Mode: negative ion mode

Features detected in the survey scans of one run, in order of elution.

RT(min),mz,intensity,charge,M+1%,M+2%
0.05,117.930,5.1e0,-,-,-
0.08,161.889,5.1e0,-,-,-
0.08,172.880,3.0e0,-,-,-
0.08,134.984,1.4e1,-,-,-
0.08,159.892,9.1e0,-,-,-
0.08,152.898,5.9e0,-,-,-
0.09,134.867,6.1e0,-,-,-
0.11,178.974,1.7e1,-,-,-
0.14,162.897,1.0e1,-,-,-
0.14,115.918,5.1e0,-,-,-
0.14,104.928,3.0e0,-,-,-
0.15,145.936,8.1e0,-,-,-
0.15,132.902,3.0e0,-,-,-
0.17,150.898,4.1e0,-,-,-
0.17,128.927,4.1e0,-,-,-
0.17,278.842,2.0e0,-,-,-
0.19,152.905,5.1e0,-,-,-
0.19,340.845,2.0e0,-,-,-
0.19,182.897,3.0e0,-,-,-
0.20,118.989,1.2e1,-,-,-
0.21,211.946,2.0e0,-,-,-
0.22,164.894,7.1e0,-,-,-
0.22,142.892,5.1e0,-,-,-
0.22,267.832,2.0e0,-,-,-
0.23,159.890,7.1e0,-,-,-
0.23,115.916,7.1e0,-,-,-
0.23,104.915,2.0e0,-,-,-
0.24,102.947,2.6e1,-,-,-
0.24,103.916,9.1e0,-,-,-
0.25,161.894,4.1e0,-,-,-
0.25,571.707,2.0e0,-,-,-
0.26,136.908,5.6e0,-,-,-
0.27,116.929,1.8e1,-,-,-
0.27,146.939,1.6e1,-,-,-
0.30,162.981,1.9e1,-,-,-
0.30,180.901,7.1e0,-,-,-
0.30,159.895,6.1e0,-,-,-
0.30,570.711,3.0e0,-,-,-
0.31,105.937,6.1e0,-,-,-
0.31,115.918,3.1e0,-,-,-
0.33,134.988,1.1e1,-,-,-
0.34,103.919,9.2e0,-,-,-
0.34,164.894,4.1e0,-,-,-
0.34,180.975,3.0e0,-,-,-
0.36,145.936,1.2e1,-,-,-
0.36,352.854,7.1e0,-,-,-
0.36,174.875,6.1e0,-,-,-
0.38,190.926,2.2e1,-,-,-
0.38,151.926,4.1e0,-,-,-
0.39,180.898,5.9e0,-,-,-
0.40,102.950,2.8e1,-,-,-
0.40,136.910,4.1e0,-,-,-
0.41,352.850,7.1e0,-,-,-
0.41,106.989,2.0e0,-,-,-
0.41,116.926,1.9e1,-,-,-
0.42,100.928,3.0e0,-,-,-
0.42,128.929,2.0e0,-,-,-
0.44,145.928,9.1e0,-,-,-
0.44,162.898,7.1e0,-,-,-
0.45,144.889,6.1e0,-,-,-
0.45,230.868,3.0e0,-,-,-
0.46,183.012,2.2e1,-,-,-
0.46,112.985,5.1e0,-,-,-
0.46,218.882,4.1e0,-,-,-
0.47,173.870,1.5e1,-,-,-
0.47,150.905,5.1e0,-,-,-
0.49,206.972,2.4e1,-,-,-
0.49,174.871,8.1e0,-,-,-
0.49,160.892,7.1e0,-,-,-
0.51,134.989,1.3e1,-,-,-
0.51,182.902,4.1e0,-,-,-
0.52,132.858,3.0e0,-,-,-
0.52,151.922,6.1e0,-,-,-
0.53,150.911,6.1e0,-,-,-
0.53,234.918,3.8e0,-,-,-
0.53,101.942,3.0e0,-,-,-
0.54,115.916,4.1e0,-,-,-
0.55,183.910,5.1e0,-,-,-
0.56,173.869,1.2e1,-,-,-
0.56,146.894,3.0e0,-,-,-
0.57,116.925,1.4e1,-,-,-
0.57,138.014,4.1e0,-,-,-
0.57,132.868,3.0e0,-,-,-
0.59,206.969,2.3e1,-,-,-
0.59,162.893,1.2e1,-,-,-
0.60,190.928,2.1e1,-,-,-
0.60,233.908,4.1e0,-,-,-
0.61,146.938,1.6e1,-,-,-
0.61,103.917,1.1e1,-,-,-
0.61,161.889,5.9e0,-,-,-
0.61,100.929,4.4e0,-,-,-
0.61,103.953,3.0e0,-,-,-
0.68,229.017,5.1e0,-,-,-
0.68,116.927,1.4e1,-,-,-
0.69,187.919,9.1e0,-,-,-
0.69,307.856,6.1e0,-,-,-
0.71,420.899,1.4e1,-,-,-
0.71,332.938,6.1e0,-,-,-
0.73,960.802,2.3e1,-,-,-
0.73,882.759,1.2e1,-,-,-
0.73,947.801,9.1e0,-,-,-
0.74,427.915,2.8e1,-,-,-
0.74,556.852,2.7e1,-,-,-
0.74,991.791,2.2e1,-,-,-
0.74,198.957,1.9e1,-,-,-
0.87,102.056,3.5e1,-,-,-
0.87,153.997,2.4e1,-,-,-
0.88,517.137,3.3e1,-,-,-
0.90,352.827,1.3e1,-,-,-
0.95,113.025,3.0e1,-,-,-
0.96,939.979,3.0e1,-,-,-
0.99,710.923,3.7e1,-,-,-
1.00,829.802,3.7e1,-,-,-
1.00,649.875,2.7e1,-,-,-
1.00,1108.856,1.7e1,-,-,-
1.00,589.971,1.6e1,-,-,-
1.01,738.937,3.1e1,-,-,-
1.01,731.824,2.7e1,-,-,-
1.01,607.070,1.7e1,-,-,-
1.01,189.005,1.6e1,-,-,-
1.02,512.956,3.3e1,-,-,-
1.02,685.837,2.3e1,-,-,-
1.02,168.885,1.7e1,-,-,-
1.02,703.959,1.6e1,-,-,-
1.03,286.802,3.4e1,-,-,-
1.03,248.852,2.9e1,-,-,-
1.03,495.973,2.0e1,-,-,-
1.03,541.963,1.1e1,-,-,-
1.04,612.948,3.6e1,-,-,-
1.04,173.007,1.8e1,-,-,-
1.05,384.777,2.9e1,-,-,-
1.05,366.775,9.1e0,-,-,-
1.07,179.055,2.9e1,-,-,-
1.08,167.022,8.1e0,-,-,-
1.08,308.793,5.1e0,-,-,-
1.10,839.004,2.9e1,-,-,-
1.10,286.813,2.4e1,-,-,-
1.10,134.867,7.4e0,-,-,-
1.10,324.906,6.1e0,-,-,-
1.12,152.896,2.7e1,-,-,-
1.12,426.017,2.0e1,-,-,-
1.13,687.831,9.1e0,-,-,-
1.14,548.000,1.8e1,-,-,-
1.14,593.885,1.3e1,-,-,-
1.14,643.178,1.3e1,-,-,-
1.15,721.076,1.9e1,-,-,-
1.16,504.155,2.8e1,-,-,-
1.17,143.048,2.6e1,-,-,-
1.17,179.048,2.4e1,-,-,-
1.17,436.037,1.7e1,-,-,-
1.17,627.902,5.1e0,-,-,-
1.18,611.143,1.8e1,-,-,-
1.18,457.955,2.2e1,-,-,-
1.18,651.112,9.1e0,-,-,-
1.19,143.044,2.5e1,-,-,-
1.19,173.003,1.8e1,-,-,-
1.19,112.990,1.2e1,-,-,-
1.20,338.067,2.3e1,-,-,-
1.20,442.006,2.0e1,-,-,-
1.20,160.009,1.5e1,-,-,-
1.20,399.925,1.2e1,-,-,-
1.20,146.043,8.1e0,-,-,-
1.21,152.897,2.4e1,-,-,-
1.21,183.014,1.3e1,-,-,-
1.21,145.059,1.2e1,-,-,-
1.21,463.973,7.1e0,-,-,-
1.21,131.079,5.1e0,-,-,-
1.22,288.062,2.7e1,-,-,-
1.22,361.986,1.3e1,-,-,-
1.23,142.995,3.3e1,-,-,-
1.23,323.026,1.9e1,-,-,-
1.23,355.000,8.1e0,-,-,-
1.23,459.829,5.6e0,-,-,-
1.23,604.050,9.6e0,-,-,-
1.24,456.954,1.9e1,-,-,-
1.24,566.045,1.6e1,-,-,-
1.24,273.088,9.5e0,-,-,-
1.25,162.895,1.1e1,-,-,-
1.25,102.945,1.1e1,-,-,-
1.26,330.027,1.1e1,-,-,-
1.26,294.937,7.1e0,-,-,-
1.27,399.936,8.1e0,-,-,-
1.28,346.029,1.4e1,-,-,-
1.28,103.919,8.1e0,-,-,-
1.28,177.032,5.1e0,-,-,-
1.30,559.942,3.8e1,-,-,-
1.30,505.986,2.3e1,-,-,-
1.30,574.881,1.2e1,-,-,-
1.31,1345.000,3.4e1,-,-,-
1.31,670.873,2.5e1,-,-,-
1.31,519.984,1.9e1,-,-,-
1.31,521.946,1.8e1,-,-,-
1.32,782.013,3.1e1,-,-,-
1.32,781.213,2.7e1,-,-,-
1.32,423.496,2.3e1,-,-,-
1.32,935.923,1.5e1,-,-,-
1.33,786.017,9.1e0,-,-,-
1.33,459.972,9.1e0,-,-,-
1.33,560.934,5.3e0,-,-,-
1.34,438.020,2.6e1,-,-,-
